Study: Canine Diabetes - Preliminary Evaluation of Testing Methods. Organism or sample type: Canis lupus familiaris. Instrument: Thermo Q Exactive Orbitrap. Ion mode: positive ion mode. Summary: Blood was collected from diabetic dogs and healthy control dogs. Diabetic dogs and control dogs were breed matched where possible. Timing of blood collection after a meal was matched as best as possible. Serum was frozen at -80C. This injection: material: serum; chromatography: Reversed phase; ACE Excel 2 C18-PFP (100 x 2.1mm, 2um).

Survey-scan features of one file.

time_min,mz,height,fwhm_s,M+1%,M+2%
8.10,114.091,2.9e5,3,9,-
8.10,520.332,5.0e5,2,22,-
8.10,149.557,1.8e5,2,-,-
8.10,146.093,3.4e5,2,9,-
8.11,79.018,4.6e5,5,-,-
8.11,169.052,2.1e5,2,20,-
8.11,130.065,2.0e5,2,-,-
8.11,74.024,2.0e5,2,7,-
8.11,171.091,5.7e5,2,13,-
8.11,173.107,3.0e5,2,-,-
8.11,316.211,1.8e5,2,-,-
8.11,169.076,3.9e5,2,12,-
8.11,194.081,1.8e5,2,-,-
8.12,329.156,3.3e5,2,18,-
8.12,102.006,2.4e5,9,-,-
8.12,219.112,1.1e6,2,-,-
8.12,82.022,4.9e5,2,-,-
8.12,170.060,2.0e5,2,34,-
8.13,442.265,2.1e5,2,19,-
8.14,83.517,2.2e5,1,-,-
8.14,89.507,1.2e6,10,-,-
8.14,154.990,4.7e5,276,-,-
8.15,97.514,3.2e5,141,-,-
8.15,166.086,3.0e5,2,13,-
8.15,79.018,3.7e5,5,-,-
8.15,102.061,2.3e5,5,-,-
8.16,82.022,5.7e5,3,-,-
8.16,169.086,2.4e5,6,10,-
8.16,99.014,2.8e5,19,-,-
8.16,89.507,1.2e6,3,-,-
8.17,152.070,2.6e5,2,-,-
8.17,83.517,2.3e5,2,-,-
8.17,90.507,1.8e5,1,-,-
8.17,204.123,1.7e5,2,-,-
8.19,248.221,2.3e5,2,16,-
8.20,89.507,1.2e6,2,-,-
8.20,194.154,3.6e5,2,13,-
8.20,267.120,3.0e5,2,19,-
8.20,83.517,2.1e5,2,-,-
8.20,82.022,5.4e5,3,-,-
8.20,239.138,3.1e5,3,-,-
8.20,564.358,2.5e5,2,27,-
8.20,102.007,2.5e5,5,-,-
8.21,184.112,1.9e5,3,-,-
8.21,234.058,8.1e5,2,13,5
8.21,295.150,2.5e5,2,17,-
8.21,211.094,1.9e5,2,-,-
8.22,83.517,2.0e5,1,-,-
8.22,211.144,9.5e5,2,13,-
8.23,186.588,1.7e5,2,-,-
8.23,148.061,8.8e5,2,-,-
8.23,188.128,8.7e5,2,10,-
8.23,170.117,8.5e5,2,9,-
8.23,210.110,8.5e5,1,8,-
8.23,213.599,7.3e5,2,18,-
8.23,127.046,3.3e5,2,-,-
8.23,139.571,3.3e5,2,-,-
8.23,149.556,1.9e5,2,-,-
8.23,294.112,1.9e5,2,-,-
8.23,196.094,8.9e5,2,12,-
8.23,253.085,5.4e5,2,12,-
8.23,193.085,3.0e5,2,20,-
8.24,155.546,3.7e5,2,-,-
8.24,136.052,3.0e5,2,-,-
8.24,79.018,3.7e5,2,-,-
8.24,89.507,1.1e6,1,-,-
8.25,263.138,6.8e5,2,18,-
8.25,120.055,2.1e5,2,-,-
8.26,83.517,1.8e5,2,-,-
8.26,82.022,5.3e5,1,-,-
8.26,79.018,3.7e5,3,-,-
8.27,137.031,6.2e5,2,-,-
8.27,229.100,2.3e5,2,13,-
8.27,178.057,2.3e5,2,16,-
8.28,146.036,2.8e5,2,-,-
8.29,89.507,1.2e6,3,-,-
8.29,83.517,2.3e5,3,-,-
8.29,334.016,2.3e5,4,15,-
8.29,99.014,2.9e5,5,-,-
8.29,252.086,2.9e5,2,-,-
8.29,232.117,1.9e5,2,-,-
8.32,236.164,4.7e5,2,16,-
8.32,83.517,2.1e5,1,-,-
8.33,89.507,1.3e6,2,-,-
8.33,192.101,2.8e5,2,11,-
8.33,95.044,2.3e5,34,-,-
8.34,271.115,4.4e5,2,11,-
8.34,79.018,3.7e5,3,-,-
8.34,204.123,2.4e5,2,5,-
8.34,83.517,2.2e5,2,-,-
8.34,99.014,2.7e5,11,-,-
8.35,137.132,1.8e5,4,-,-
8.36,89.507,1.3e6,2,-,-
8.36,234.131,3.2e5,2,20,-
8.37,186.112,2.2e5,2,-,-
8.37,79.018,3.6e5,2,-,-
8.37,180.080,4.5e5,3,18,-
8.38,209.114,3.4e5,4,11,-
8.38,89.507,1.4e6,2,-,-
8.38,150.127,2.4e5,3,10,-
8.38,169.122,1.8e5,6,-,-
8.38,70.012,1.1e6,104,-,-
8.38,199.987,6.3e5,292,-,-
8.38,97.991,5.3e5,225,-,-
8.39,130.509,1.8e5,116,-,-
8.39,83.517,2.4e5,1,-,-
8.39,90.507,2.0e5,11,-,-
8.39,248.073,1.9e5,2,15,-
8.40,295.114,4.1e5,3,13,-
8.40,79.018,3.5e5,3,-,-
8.41,194.115,1.0e6,11,11,-
8.41,172.133,6.2e5,12,12,-
8.41,82.022,6.3e5,9,-,-
8.41,102.006,2.7e5,9,-,-
8.41,182.128,2.7e5,2,10,-
8.42,273.166,4.0e5,4,12,-
8.42,251.185,2.7e5,4,16,-
8.42,205.097,2.1e5,3,13,-
8.42,208.133,1.1e6,2,12,-
8.42,169.076,2.5e5,2,13,-
8.42,204.123,3.7e5,2,11,-
8.43,89.507,1.3e6,4,-,-
8.43,271.115,4.2e5,2,14,-
8.43,209.092,1.9e5,2,-,-
8.44,83.517,2.1e5,3,-,-
8.45,163.546,6.0e5,2,17,-
8.45,130.050,1.8e5,2,-,-
8.45,79.018,3.2e5,2,-,-
8.46,357.235,2.3e5,2,43,-
8.46,83.517,1.8e5,1,-,-
8.47,182.128,8.4e5,2,10,3
8.47,164.143,1.8e5,5,-,-
8.47,79.018,3.2e5,2,-,-
8.49,89.507,1.2e6,5,-,-
8.49,234.148,2.6e5,2,18,-
8.49,99.014,2.3e5,3,-,-
8.49,207.159,2.0e5,8,-,-
8.50,83.517,2.1e5,3,-,-
8.50,229.141,2.1e5,7,-,-
8.50,317.149,1.8e5,2,17,-
8.51,459.256,1.9e5,2,23,-
8.51,138.013,1.3e6,2,-,-
8.51,213.018,3.1e5,2,-,-
8.51,129.007,8.2e5,2,-,-
8.51,116.034,7.1e5,2,6,-
8.51,132.029,6.4e5,2,6,-
8.51,150.023,6.1e5,2,16,-
8.51,160.024,4.5e5,2,-,-
8.51,197.008,3.9e5,1,16,-
8.51,170.034,3.6e5,2,17,-
8.51,313.070,2.6e5,2,12,-
8.51,256.078,2.4e5,2,-,-
8.52,88.039,5.2e5,2,-,-
8.52,127.526,4.8e5,2,-,-
8.52,102.007,2.5e5,7,-,-
8.52,141.532,1.8e5,2,-,-
8.52,206.126,1.8e5,2,-,-
8.52,283.114,3.7e5,2,13,-
8.52,186.112,3.1e5,2,11,-
8.53,302.113,7.7e5,2,18,1
8.53,79.018,3.2e5,3,-,-
8.53,379.248,2.0e5,2,35,-
8.56,148.052,1.3e6,2,-,-
8.56,168.565,2.3e5,2,13,-
8.56,83.517,2.3e5,4,-,-
8.56,157.086,4.9e5,2,10,-
8.56,175.096,2.3e5,2,11,-
8.57,79.018,3.4e5,3,-,-
8.58,95.044,2.3e5,3,-,-
8.58,201.123,2.8e5,2,11,-
8.59,263.105,1.7e5,2,-,-
8.60,251.102,1.0e6,2,12,-
8.60,82.022,6.0e5,8,-,-
8.61,182.129,9.1e5,2,10,-
8.62,82.022,5.5e5,1,-,-
8.62,102.007,2.6e5,5,-,-
8.62,138.055,1.1e6,2,8,-
8.62,120.044,8.4e5,2,6,-
8.63,82.022,6.0e5,3,-,-
8.63,188.128,2.9e5,3,11,-
8.63,83.517,2.5e5,3,-,-
8.64,363.237,3.0e5,2,21,-
8.65,89.507,1.3e6,4,-,-
8.65,271.115,4.7e5,2,12,-
8.65,79.018,3.4e5,5,-,-
8.66,90.507,1.8e5,2,-,-
8.66,194.081,2.1e5,2,13,-
8.67,204.110,4.8e5,2,12,-
8.67,83.517,2.2e5,1,-,-
8.68,79.018,3.2e5,2,-,-
8.68,99.014,2.8e5,15,-,-
8.68,89.507,1.3e6,1,-,-
8.68,189.065,1.2e6,2,8,-
8.68,139.052,6.5e5,2,-,-
8.68,329.156,2.6e5,2,18,-
8.69,164.558,2.0e5,2,20,-
8.69,283.115,2.2e5,2,-,-
8.71,201.123,3.5e5,2,10,-
8.71,221.609,3.2e5,2,30,-
8.71,183.113,1.7e5,2,-,-
